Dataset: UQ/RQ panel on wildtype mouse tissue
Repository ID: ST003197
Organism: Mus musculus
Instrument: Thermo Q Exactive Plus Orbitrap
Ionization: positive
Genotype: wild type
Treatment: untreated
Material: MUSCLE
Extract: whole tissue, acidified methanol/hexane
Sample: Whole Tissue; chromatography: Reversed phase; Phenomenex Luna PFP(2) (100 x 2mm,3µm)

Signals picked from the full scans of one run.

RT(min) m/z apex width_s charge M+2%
7.42 789.608 2.1e4 16 - -
7.43 701.401 4.8e4 10 - -
7.43 901.722 4.0e4 5 - -
7.43 837.586 4.0e4 34 - -
7.43 651.454 4.0e4 12 - -
7.43 843.720 3.5e4 6 - -
7.43 966.728 3.4e4 9 - -
7.43 888.762 3.0e4 8 - -
7.43 793.557 3.0e4 7 - -
7.43 903.664 2.9e4 6 - -
7.43 755.569 2.9e4 7 - -
7.43 851.592 2.7e4 4 - -
7.43 731.424 2.6e4 24 - -
7.43 864.620 2.6e4 6 - -
7.43 930.696 2.6e4 3 - -
7.43 833.593 2.5e4 15 - -
7.43 800.571 2.5e4 7 - -
7.43 823.575 2.5e4 8 - -
7.43 733.544 2.3e4 6 - -
7.43 771.600 2.0e4 4 - -
7.44 652.449 4.1e4 20 - -
7.44 766.522 2.8e4 30 - -
7.44 788.595 2.7e4 7 - -
7.47 904.821 3.1e4 2 - -
7.48 888.752 3.2e4 6 - -
7.48 702.535 2.1e4 22 - -
7.48 723.503 2.1e4 25 - -
7.52 857.751 2.1e4 5 - -
7.53 653.468 3.4e4 21 - -
7.53 837.592 3.3e4 7 - -
7.54 906.650 5.6e4 43 - -
7.54 857.640 5.4e4 8 - -
7.54 929.675 5.1e4 22 1 -
7.54 747.528 5.0e4 35 - -
7.54 942.725 4.8e4 25 - -
7.54 947.721 4.4e4 4 - -
7.54 952.716 4.3e4 14 - -
7.54 774.448 4.2e4 7 - -
7.54 811.588 4.1e4 7 - -
7.54 814.641 4.0e4 12 - -
7.54 843.691 3.9e4 7 1 -
7.54 890.652 3.8e4 18 - -
7.54 825.587 3.5e4 4 - -
7.54 648.473 3.4e4 39 - -
7.54 836.573 3.3e4 24 - -
7.54 683.446 3.2e4 22 - -
7.54 967.704 3.2e4 4 - -
7.54 687.401 3.1e4 30 1 -
7.54 655.489 3.1e4 6 - -
7.54 639.411 3.0e4 25 - -
7.54 753.500 2.9e4 60 - -
7.54 849.605 2.9e4 4 - -
7.54 721.494 2.8e4 23 - -
7.54 629.620 2.8e4 6 - -
7.54 777.575 2.7e4 14 - -
7.54 666.461 2.6e4 18 - -
7.54 659.534 2.6e4 7 - -
7.54 821.610 2.5e4 14 - -
7.54 833.586 2.5e4 7 - -
7.54 639.346 2.5e4 31 - -
7.54 970.723 2.4e4 2 - -
7.54 662.452 2.4e4 9 - -
7.54 795.632 2.4e4 10 - -
7.54 956.719 2.4e4 6 - -
7.54 667.459 2.3e4 6 - -
7.54 977.711 2.3e4 5 - -
7.54 687.522 2.3e4 12 - -
7.54 846.620 2.3e4 58 - -
7.54 851.603 2.3e4 10 - -
7.54 812.636 2.2e4 18 - -
7.54 749.533 2.2e4 17 - -
7.54 904.661 2.2e4 9 - -
7.54 792.548 2.2e4 15 - -
7.54 691.489 2.1e4 7 - -
7.54 733.552 2.1e4 14 1 -
7.54 824.679 2.0e4 5 - -
7.55 787.582 4.5e4 9 - -
7.55 851.809 4.4e4 6 - -
7.55 903.643 3.9e4 7 - -
7.55 827.603 3.0e4 7 - -
7.55 771.605 2.4e4 4 - -
7.56 755.560 2.4e4 7 - -
7.57 916.711 5.6e4 10 - -
7.57 967.718 3.8e4 6 - -
7.57 966.741 2.7e4 9 - -
7.57 964.726 2.3e4 27 - -
7.57 902.682 2.3e4 4 - -
7.57 838.609 2.1e4 9 - -
7.57 691.499 2.0e4 7 - -
7.60 954.739 2.1e4 4 - -
7.62 716.562 2.1e4 14 - -
7.63 903.665 2.7e4 5 - -
7.64 879.756 3.3e4 23 - -
7.65 949.697 5.4e4 5 - -
7.65 842.693 4.1e4 9 - -
7.65 888.768 3.4e4 9 - -
7.65 671.466 3.3e4 23 - -
7.65 796.664 3.1e4 18 - -
7.65 902.668 2.7e4 11 - -
7.65 844.725 2.4e4 5 - -
7.65 833.588 2.3e4 5 - -
7.65 812.622 2.3e4 20 - -
7.65 727.463 2.2e4 15 - -
7.66 879.626 5.0e4 7 - -
7.66 673.488 4.9e4 57 - -
7.66 861.620 3.3e4 12 - -
7.66 957.711 3.2e4 10 - -
7.66 853.604 2.1e4 8 1 -
7.67 916.692 5.5e4 10 - -
7.67 701.401 5.2e4 24 - -
7.67 757.595 4.5e4 43 1 -
7.67 874.803 4.4e4 18 - -
7.67 675.500 3.8e4 29 - -
7.67 827.599 3.8e4 15 - -
7.67 793.563 3.7e4 28 - -
7.67 814.636 3.6e4 6 - -
7.67 930.688 3.5e4 11 - -
7.67 774.431 3.5e4 23 - -
7.67 658.510 3.3e4 37 - -
7.67 774.570 3.2e4 25 - -
7.67 783.613 3.1e4 9 1 -
7.67 833.594 2.9e4 25 - -
7.67 655.480 2.9e4 8 - -
7.67 609.355 2.8e4 19 - -
7.67 755.566 2.8e4 29 - -
7.67 880.755 2.6e4 33 - -
7.67 831.642 2.4e4 11 - -
7.67 761.578 2.4e4 38 - -
7.67 731.408 2.3e4 15 - -
7.67 795.621 2.3e4 9 - -
7.67 962.726 2.3e4 24 - -
7.67 956.722 2.2e4 10 - -
7.67 968.712 2.1e4 4 - -
7.68 626.584 5.0e4 36 - -
7.68 947.717 4.4e4 7 - -
7.68 825.580 2.8e4 3 1 -
7.68 797.641 2.8e4 7 - -
7.68 798.664 2.5e4 3 - -
7.68 766.518 2.3e4 10 - -
7.68 745.521 2.2e4 6 - -
7.68 703.523 2.1e4 4 - -
7.69 949.687 4.5e4 17 - -
7.69 853.589 2.8e4 19 - -
7.69 629.620 2.4e4 7 - -
7.69 705.511 2.2e4 5 - -
7.70 672.518 2.1e4 8 - -
7.71 659.514 3.0e4 24 - -
7.71 648.468 2.9e4 7 - -
7.71 697.655 2.2e4 26 - -
7.72 671.457 2.2e4 4 - -
7.73 666.644 2.7e4 44 - -
7.75 799.580 4.7e4 10 - -
7.75 640.585 2.7e4 35 - -
7.75 851.592 2.5e4 6 - -
7.75 655.491 2.2e4 6 - -
7.77 757.447 4.7e4 9 - -
7.79 965.711 3.1e4 4 - -
7.79 774.561 2.6e4 6 - -
7.79 825.574 2.4e4 5 - -
7.79 730.552 2.1e4 67 - -
7.80 961.717 3.2e4 18 - -
7.80 691.491 2.4e4 15 - -
7.80 655.480 2.2e4 4 - -
7.81 890.794 2.2e4 27 - -
7.83 839.666 5.1e4 9 - -
7.83 649.448 4.5e4 24 - -
7.83 605.409 4.3e4 66 - -
7.83 840.683 4.3e4 83 - -
7.83 916.681 3.7e4 8 - -
7.83 880.634 3.5e4 51 - -
7.83 847.622 3.1e4 9 - -
7.83 699.395 3.0e4 29 - -
7.83 968.704 2.7e4 17 - -
7.83 731.421 2.4e4 5 - -
7.83 809.589 2.2e4 7 - -
7.83 849.600 2.1e4 12 - -
7.83 704.514 2.1e4 46 - -
7.83 777.575 2.1e4 12 - -
7.83 627.392 2.1e4 4 - -
7.84 855.634 5.7e4 16 - -
7.84 953.719 5.5e4 31 1 66
7.84 929.686 5.5e4 20 1 -
7.84 906.650 5.3e4 20 - -
7.84 945.729 5.1e4 63 - -
7.84 757.469 5.0e4 22 1 -
7.84 787.587 4.9e4 29 - -
7.84 963.729 4.6e4 25 1 -
7.84 616.626 4.5e4 48 - -
7.84 645.456 4.5e4 41 - -
7.84 969.722 4.4e4 15 1 -
7.84 811.582 4.4e4 10 - -
7.84 814.643 4.1e4 12 - -
7.84 671.466 3.8e4 16 - -
7.84 679.475 3.4e4 9 - -
7.84 829.621 3.3e4 25 - -
7.84 890.647 3.3e4 19 - -
7.84 797.643 3.3e4 8 - -
7.84 902.677 3.1e4 8 - -
7.84 648.475 3.1e4 20 - -
7.84 851.575 2.9e4 3 - -
